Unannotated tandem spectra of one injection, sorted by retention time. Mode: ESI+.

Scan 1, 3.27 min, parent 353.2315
          M/Z    norm. int.
      353.227           100
      351.215            44
      351.175            32
      141.100            27
      347.166            25
      179.025            25
      259.138            23
      208.122            23
      173.124            22
      184.078            21
      203.116            20
      293.176            20
      133.029            20
      187.070            20
      167.109            19
      183.103            19
      146.051            18
      197.133            18

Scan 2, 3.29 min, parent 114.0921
          M/Z    norm. int.
      114.092           100
      113.063            12
      114.024             8

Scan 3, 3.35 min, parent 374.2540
          M/Z    norm. int.
      374.254           100
      171.138            14
      297.169             7
      195.134             6
       99.079             5
      127.030             3
      144.105             3
      167.143             3
      199.173             3
      161.061             3
      357.172             3
      215.093             3
      272.074             3
       97.063             3
      163.074             3
      372.204             3
      123.044             2
      145.061             2

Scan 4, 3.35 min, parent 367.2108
          M/Z    norm. int.
      367.209           100
      365.195            59
      251.126            47
      309.166            34
      252.129            20
      203.119            16
      341.137            14
      263.151            14
      327.101            14
       93.065            13
      365.232            13
      163.111            13
       95.072            12
      187.111            12
      215.162            12
      223.132            12
      265.137            12
      133.103            12

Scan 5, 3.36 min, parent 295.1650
          M/Z    norm. int.
      295.166           100
      277.155            49
      121.042            23
      278.157            18
      215.096            16
      162.023            15
      179.012            15
      119.083            14
      139.047            14
      219.138            14
      155.107            12
      161.064            12
      189.127            12
      214.108            11
      125.067            11
      259.147            11
       76.022            11
      133.103            11

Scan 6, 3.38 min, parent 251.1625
          M/Z    norm. int.
      251.163           100
      127.048            21
      191.098            19
      115.107            18
      125.058            18
      175.114            18
      177.128            17
      110.063            17
      123.087            17
      233.152            17
      173.067            16
      200.164            16
      118.094            15
      249.141            15
      127.145            14
      249.113            14
      103.042            13
      133.085            13

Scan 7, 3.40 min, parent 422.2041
          M/Z    norm. int.
      422.204           100
      239.138            41
      104.107            35
      128.108            35
      184.075            31
      185.095            28
      246.120            28
      231.062            25
      255.159            25
      406.255            23
      137.098            23
      161.064            22
      215.130            22
      266.206            22
      391.180            22
      141.065            21
      181.048            21
      148.119            20

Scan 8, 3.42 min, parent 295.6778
          M/Z    norm. int.
      162.022           100
       99.082            89
       99.047            85
      215.174            85
      211.074            75
      164.144            72
      109.063            64
       85.024            61
      206.093            59
      197.158            57
      136.074            56
      121.069            54
      174.095            54
      117.090            52
      243.137            51
      287.163            51
      278.883            49
      177.080            48

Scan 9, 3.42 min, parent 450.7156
          M/Z    norm. int.
      184.072           100
      450.717            95
      449.210            80
      251.125            64
      158.063            60
       85.032            51
      173.146            51
      123.082            49
      410.985            49
      104.100            45
      175.072            45
      265.084            45
      255.201            44
      261.065            44
      205.071            43
      326.141            43
      433.218            43
      139.038            41

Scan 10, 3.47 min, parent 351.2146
          M/Z    norm. int.
      351.216           100
      193.122            37
      211.129            28
      347.171            28
      203.102            25
      333.209            25
      349.160            25
      109.065            24
      333.148            24
      349.175            20
      153.136            19
      235.092            19
      115.037            19
      228.141            19
      125.063            18
      233.154            18
      101.059            18
      130.099            17

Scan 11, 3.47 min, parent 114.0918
          M/Z    norm. int.
      114.093           100
      103.061            10
       96.083            10

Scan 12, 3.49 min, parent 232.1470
          M/Z    norm. int.
      105.001           100
       85.026            71
      215.068            61
       86.987            52
      232.148            49
       97.104            47
       98.108            43
      131.039            35
      227.129            35
      173.080            34
      191.154            31
      171.108            29
      216.075            29
      162.114            27
      171.071            23
      179.121            22
      107.084            21
      149.110            16

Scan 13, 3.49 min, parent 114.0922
          M/Z    norm. int.
      114.092           100
      113.057            11
      114.118            11

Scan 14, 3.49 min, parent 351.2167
          M/Z    norm. int.
      351.214           100
      133.087            28
      233.086            27
      307.166            26
      105.070            25
      137.066            25
      146.090            25
      162.024            24
      349.162            23
      249.120            22
      109.063            22
      291.171            22
      112.089            21
      177.083            21
      241.008            21
      313.195            21
      183.109            20
      333.181            20

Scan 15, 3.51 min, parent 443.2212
          M/Z    norm. int.
      443.220           100
      329.118            80
      330.126            18
      425.210            18
      189.033            14
      226.091            14
      130.050            11
      203.054            10
       95.047             8
      441.211             8
      331.115             8
      200.077             7
      286.072             7
      425.155             7
      179.048             6
      171.011             6
      101.049             6
      151.074             5

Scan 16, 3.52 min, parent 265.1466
          M/Z    norm. int.
      265.143           100
      247.137            66
       85.028            61
      263.135            58
      133.098            55
       99.081            51
      144.102            51
      113.052            48
      218.155            48
      189.129            46
      255.140            46
      173.072            45
      222.123            45
      159.113            42
      163.107            42
      191.145            42
      130.056            39
      165.064            39

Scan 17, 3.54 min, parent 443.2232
          M/Z    norm. int.
      329.114           100
      443.223            94
      330.118            38
      331.122            28
      226.107            21
      425.270            21
      357.109            20
      282.122            19
      311.112            19
      189.110            18
      234.084            18
      380.269            18
      409.271            18
      225.104            17
      350.693            17
      425.210            17
      440.262            17
      121.086            17

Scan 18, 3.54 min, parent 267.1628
          M/Z    norm. int.
       85.028           100
      123.025            57
      178.089            57
      179.087            57
      104.994            51
      101.063            50
      133.062            46
      133.101            46
      122.023            44
      251.208            44
      100.112            43
      143.090            43
      164.090            43
      171.082            43
      171.136            43
      193.089            43
      251.174            43
      205.094            41

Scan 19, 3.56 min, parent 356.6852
          M/Z    norm. int.
      104.107           100
      184.073            61
      248.127            53
      269.148            51
      300.133            51
      185.084            47
      185.122            43
      163.094            42
      205.048            42
      209.157            36
      214.111            35
      179.065            32
      225.083            32
       97.069            31
      166.050            31
      123.113            30
      131.082            30
      172.133            30

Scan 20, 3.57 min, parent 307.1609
          M/Z    norm. int.
      307.158           100
      229.107            60
      151.076            58
      288.120            58
       97.100            55
      123.115            55
      142.057            55
      137.093            54
       97.069            51
      160.087            51
      290.134            51
       83.047            48
      159.068            48
      268.060            48
      288.164            48
      158.082            46
      193.088            46
      198.143            46

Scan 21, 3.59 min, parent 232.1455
          M/Z    norm. int.
      105.071           100
      175.061           100
      199.120           100
      213.084            94
      195.088            79
      142.090            70
      153.092            70
      197.120            70
      155.064            67
      205.039            64
       88.984            61
      155.104            52
      197.015            52
      197.160            52
      215.120            45
      173.135            42
      177.125            39
      227.023            39

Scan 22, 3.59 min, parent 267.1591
          M/Z    norm. int.
      267.155           100
      138.133            24
       87.045            24
      249.144            23
      209.128            22
      257.093            22
      162.024            21
      189.121            19
      233.103            19
      248.094            19
      265.089            18
      208.110            16
      250.182            16
      231.104            16
      233.188            16
      211.166            15
      105.059            14
      155.089            14

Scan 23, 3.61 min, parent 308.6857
          M/Z    norm. int.
      307.164           100
      162.023            55
      107.051            30
      164.018            26
      300.179            24
      308.684            24
       99.081            21
      231.176            21
       83.051            20
      165.086            19
      187.116            19
      125.116            19
      270.208            19
      174.103            18
       93.073            17
      223.136            17
      103.871            17
      133.068            17

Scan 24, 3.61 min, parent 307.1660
          M/Z    norm. int.
      107.049           100
      307.165            80
      162.022            37
      213.128            36
      131.052            33
      187.109            29
      257.170            28
      189.123            26
      273.194            25
       99.082            21
      173.102            21
      277.219            20
       99.041            17
      121.029            16
      214.094            16
      250.119            16
      112.082            16
      133.063            15

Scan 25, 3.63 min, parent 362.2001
          M/Z    norm. int.
      362.199           100
      163.073            42
       99.079            37
      164.080            32
      241.184            25
      107.088            21
      167.070            21
      327.212            21
      162.091            20
      105.075            19
      255.209            18
      187.097            18
      193.122            18
      223.091            18
      141.094            17
      225.121            17
      143.111            16
      149.075            16

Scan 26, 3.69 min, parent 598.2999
          M/Z    norm. int.
      598.300           100
      184.074            63
      167.070            50
      595.351            40
      397.219            37
      178.056            36
      401.149            29
      550.291            29
      579.279            28
      345.147            28
      227.137            25
      325.170            25
      561.293            25
      565.333            25
      217.141            25
      142.088            24
      268.156            23
      380.241            23

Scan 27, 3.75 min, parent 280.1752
          M/Z    norm. int.
      122.027           100
      220.171            75
      272.182            75
      109.104            73
       81.058            67
      109.059            67
      177.127            67
      213.072            60
       85.026            56
      234.157            56
      182.126            54
      168.102            52
      258.158            52
      156.106            48
      185.127            46
      192.148            46
      166.947            44
      183.144            44

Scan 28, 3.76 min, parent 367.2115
          M/Z    norm. int.
      184.076           100
      367.210            87
      195.096            60
      365.131            41
      166.065            36
      365.186            34
      293.177            29
      299.142            29
      211.161            29
      125.065            28
      360.170            28
      154.097            26
      159.106            26
      247.080            26
      331.198            26
      151.135            25
      365.258            25
       91.053            25

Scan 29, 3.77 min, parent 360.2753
          M/Z    norm. int.
      360.272           100
      162.023            45
      184.070            38
      327.211            33
      141.070            26
      215.104            24
      179.051            22
      105.031            21
      143.104            21
      125.116            21
      164.020            20
      225.077            20
      116.019            20
      163.083            20
      164.131            20
      130.054            19
      181.050            19
      182.019            19

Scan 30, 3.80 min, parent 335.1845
          M/Z    norm. int.
      335.184           100
      101.063            30
      104.096            23
      111.081            21
      112.076            21
      285.121            21
      139.053            20
      143.066            20
      280.201            20
      333.122            20
      284.206            18
      130.067            17
      223.088            17
      259.135            17
      291.157            17
      113.063            16
      176.072            16
      177.074            16

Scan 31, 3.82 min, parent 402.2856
          M/Z    norm. int.
      402.284           100
      231.124            21
      383.170            19
      247.115            18
      295.112            14
      400.207            14
      235.169            13
      137.098            13
      360.085            13
       95.082            12
      286.176            12
      387.202            12
      269.080            12
      199.162            11
      347.177            11
      199.038            11
      213.113            11
      226.181            11

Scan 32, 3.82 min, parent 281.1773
          M/Z    norm. int.
      207.106           100
      162.023            94
      263.170            94
      109.103            91
      245.153            91
      109.063            88
      229.161            88
       85.025            85
       99.080            85
      145.050            85
      234.065            85
      122.030            82
      235.154            82
      251.059            82
      258.169            82
       97.106            79
      222.049            79
      246.151            79

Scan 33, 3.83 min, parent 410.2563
          M/Z    norm. int.
      410.253           100
      155.111            12
      375.247            12
      145.105            10
       85.033            10
       95.086            10
      232.141            10
      289.179            10
      359.251            10
      133.068            10
      391.661             9
      137.096             9
      167.109             9
      195.086             9
      210.071             9
      231.110             9
      366.249             9
       93.068             8

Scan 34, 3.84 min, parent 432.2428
          M/Z    norm. int.
      432.244           100
      195.134            28
      153.129            16
      293.215            13
       99.043            13
      311.216            12
      233.080            12
      286.110            12
      155.071            12
      138.022            11
      160.125            11
      292.191            11
      275.199            10
      181.048            10
      229.120            10
      415.167            10
      430.309            10
      141.089            10

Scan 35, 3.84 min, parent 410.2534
          M/Z    norm. int.
      410.255           100
      315.207            24
      104.104            15
      347.268            15
      348.143            15
       83.051            14
      372.216            13
      125.096            13
      165.097            12
      101.066            12
      169.097            12
      197.069            12
      277.070            12
      398.208            12
      159.046            11
      395.241            11
      116.114            11
      181.120            11

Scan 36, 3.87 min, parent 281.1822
          M/Z    norm. int.
      221.172           100
       99.082            61
      175.061            49
      122.028            46
       83.084            44
       97.102            44
      193.118            40
       99.051            39
      184.118            39
      274.131            39
      112.114            38
      183.079            38
      243.065            38
      279.144            38
      214.138            36
      139.118            35
      156.078            35
      236.203            35

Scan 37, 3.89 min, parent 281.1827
          M/Z    norm. int.
      281.185           100
      181.161            83
      115.086            46
      194.125            42
       99.072            41
      173.093            41
      153.998            40
      105.000            37
      159.078            37
      263.148            37
      107.082            36
      263.174            36
      189.077            35
      203.139            35
      262.187            35
      135.117            33
      185.130            33
      247.215            33

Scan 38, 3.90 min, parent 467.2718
          M/Z    norm. int.
      467.271           100
      251.125            18
      465.248            13
      465.286            13
      309.172            13
      139.053            12
      346.129            12
      351.179            12
      265.143            12
      433.266            12
      171.108            11
      225.158            11
      111.081            11
      190.128            11
      416.299            10
      428.216            10
      123.089            10
      157.103            10

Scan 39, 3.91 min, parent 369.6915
          M/Z    norm. int.
      184.074           100
      239.140            27
      162.021            20
      186.079            11
      116.018            10
      185.082             8
      109.067             8
      234.176             8
      105.072             7
      144.025             7
      316.216             7
      177.022             7
      297.159             7
      101.055             6
      166.051             6
      198.113             6
      291.192             6
      111.082             6

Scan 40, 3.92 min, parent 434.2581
          M/Z    norm. int.
      309.186           100
      418.257            93
      434.258            84
      184.072            79
      181.129            77
      432.229            77
      427.224            75
      173.118            71
      313.234            70
       77.039            64
      177.107            64
      125.134            63
      170.114            61
      257.190            61
      415.236            61
      121.100            59
      179.052            59
      179.105            59

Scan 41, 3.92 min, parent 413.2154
          M/Z    norm. int.
      413.213           100
      184.075            25
      201.124            21
      172.110            19
      411.210            19
      124.114            17
      125.056            17
      162.028            17
      215.180            17
      115.071            16
      197.133            16
      239.139            16
      378.237            15
      135.096            15
      200.102            14
      377.262            14
       99.047            14
      123.038            14

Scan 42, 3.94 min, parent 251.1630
          M/Z    norm. int.
      251.161           100
       85.068            15
      195.066            14
      235.154            14
       81.072            13
      184.102            13
      220.068            13
      141.091            13
      249.147            13
      107.086            12
      133.098            12
      232.089            12
      205.159            11
      235.130            11
      137.093             9
      165.040             9
      235.093             9
      249.103             8

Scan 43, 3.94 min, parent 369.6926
          M/Z    norm. int.
      184.074           100
      162.023            49
      104.109            37
      185.075            25
      258.112            25
      369.696            20
      179.050            18
      367.208            16
      335.184            15
      193.124            14
       93.074            14
      155.008            14
      238.156            13
      309.172            13
      151.082            13
      243.122            13
      111.086            12
      354.177            12

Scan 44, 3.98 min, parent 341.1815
          M/Z    norm. int.
      184.074           100
      104.107            77
      258.109            54
      341.179            22
      163.077            20
      147.076            17
      318.185            15
      159.117            15
       99.083            14
      161.129            14
      339.204            14
      281.700            14
      257.116            12
      105.071            11
      187.134            11
      104.145             9
      224.121             9
      271.739             9

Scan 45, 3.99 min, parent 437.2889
          M/Z    norm. int.
      437.287           100
      435.236            21
      420.244            15
      174.143            14
      435.267            11
      294.210            10
      378.240            10
      401.242            10
      415.141            10
      209.121            10
      419.272            10
      433.095            10
      128.031             9
      149.114             9
      307.183             9
       83.044             9
      281.163             9
      321.154             9

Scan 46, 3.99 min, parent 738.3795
          M/Z    norm. int.
      738.376           100
      184.070            91
      399.257            44
      390.235            43
      271.205            41
      219.092            32
      409.766            32
      291.157            31
      485.151            31
      212.202            30
      521.145            29
      104.102            28
      325.184            28
      345.141            27
      371.673            27
      547.198            27
      195.074            26
      733.443            26

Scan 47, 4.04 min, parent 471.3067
          M/Z    norm. int.
      471.305           100
      261.110            52
      469.246            33
      202.109            29
      357.142            23
      371.158            23
      262.116            20
      163.096            18
      302.193            18
      147.090            18
      156.076            18
      161.134            17
      237.125            17
      324.217            17
      350.211            17
      167.070            17
      343.225            17
      468.241            17

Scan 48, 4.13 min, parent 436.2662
          M/Z    norm. int.
      436.270           100
      401.214            26
      227.131            24
      434.258            20
      105.076            19
      319.153            18
      166.140            17
      190.092            17
      213.119            16
      292.120            16
      185.082            16
      107.084            15
      186.099            15
      399.238            15
      291.209            14
       97.061            14
      417.711            14
      117.090            14

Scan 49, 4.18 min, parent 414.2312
          M/Z    norm. int.
      295.226           100
      277.218            89
      195.140            66
      122.028            64
       91.055            62
       99.079            60
      302.142            58
      183.139            53
      259.203            51
      283.220            44
      182.138            42
      139.064            41
      159.115            38
      191.134            38
      268.166            38
      338.274            37
      414.228            37
      197.052            36

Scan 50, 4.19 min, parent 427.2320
          M/Z    norm. int.
      427.229           100
      425.210            14
      373.175            11
      407.220            10
      239.128             9
      214.114             9
      267.111             8
      280.151             8
      369.219             8
      104.076             8
      425.242             8
      247.049             8
      382.196             8
      161.111             7
      293.202             7
      111.068             7
      184.072             7
      246.126             7

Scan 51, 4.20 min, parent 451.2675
          M/Z    norm. int.
      451.264           100
      449.255            59
      434.268            41
      402.246            32
      393.223            32
      125.058            28
      111.075            26
      403.261            26
      422.215            26
      162.073            26
      140.052            25
      436.267            25
      121.042            24
      137.055            24
      173.119            23
      198.157            23
      233.173            23
      277.142            23

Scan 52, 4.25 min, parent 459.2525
          M/Z    norm. int.
      459.253           100
      221.118            44
      227.125            40
      366.209            37
      145.059            33
      127.075            29
      181.123            28
      245.191            28
      105.073            27
      331.235            27
      209.155            26
      444.275            26
      125.094            25
      149.100            25
      407.271            25
      424.211            25
       97.106            24
      290.149            24

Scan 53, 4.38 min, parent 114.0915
          M/Z    norm. int.
      114.093           100
      113.057            22
      114.227            13
      114.286            11
      113.746            10

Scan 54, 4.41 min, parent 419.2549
          M/Z    norm. int.
      401.268           100
      263.094            80
      417.223            80
      121.100            71
      132.101            69
      185.114            69
      107.086            67
      235.131            67
       97.101            65
      385.219            63
      234.112            61
      306.197            61
      108.090            59
      133.108            59
      225.096            59
      257.155            59
      259.157            59
      356.119            59

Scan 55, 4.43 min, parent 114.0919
          M/Z    norm. int.
      114.090           100
      114.137            11

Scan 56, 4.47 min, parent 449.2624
          M/Z    norm. int.
      449.263           100
      447.270            31
      139.052            25
      139.112            24
      219.053            16
      314.137            16
      403.002            16
      211.127            15
      162.096            15
      411.276            15
      410.222            13
      111.081            13
      277.157            13
      283.149            13
       95.088            12
      158.085            12
      257.135            12
      293.217            12

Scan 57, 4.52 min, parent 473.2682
          M/Z    norm. int.
      473.270           100
      213.113            21
      261.114            20
      380.233            20
      135.119            19
      143.111            19
      144.015            19
      231.125            18
      144.111            16
      227.124            16
      145.113            15
      168.104            15
      257.189            15
      457.302            15
       99.075            15
      184.075            15
      233.079            15
      335.216            15

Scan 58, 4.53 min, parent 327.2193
          M/Z    norm. int.
       93.073           100
      267.175            97
      183.082            92
      263.198            92
      104.037            87
      210.120            87
      173.132            85
      107.090            82
       97.096            80
      101.053            77
      120.089            77
      129.065            77
      311.224            77
      243.114            75
      325.259            75
      121.086            73
      152.142            73
      207.109            73

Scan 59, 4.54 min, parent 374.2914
          M/Z    norm. int.
      374.289           100
       85.028            24
      297.205            19
      174.143            16
      143.109            13
       95.087            13
      111.081            12
      111.121            12
      183.099            12
      266.148            12
      145.053            12
      177.167            11
      151.073            11
      227.056            11
      357.174            11
      372.172            11
      311.154            10
      104.106            10

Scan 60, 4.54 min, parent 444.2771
          M/Z    norm. int.
      444.277           100
      133.064            77
      305.246            61
      173.138            55
      279.126            33
      283.152            28
       95.086            26
      233.079            21
      442.254            21
      433.211            20
      429.196            20
      111.041            19
      221.171            19
      399.276            18
      406.303            17
       93.061            16
      109.098            16
      147.066            16

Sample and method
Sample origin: Homo sapiens
Instrument: maXis
Study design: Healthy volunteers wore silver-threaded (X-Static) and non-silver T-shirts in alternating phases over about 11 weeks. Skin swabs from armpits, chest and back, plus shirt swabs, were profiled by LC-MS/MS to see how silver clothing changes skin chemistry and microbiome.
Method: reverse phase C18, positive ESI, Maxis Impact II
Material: skin swab, armpit
Clinical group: healthy
Time: Week 11
Title: Lululemon clothes study
Accession: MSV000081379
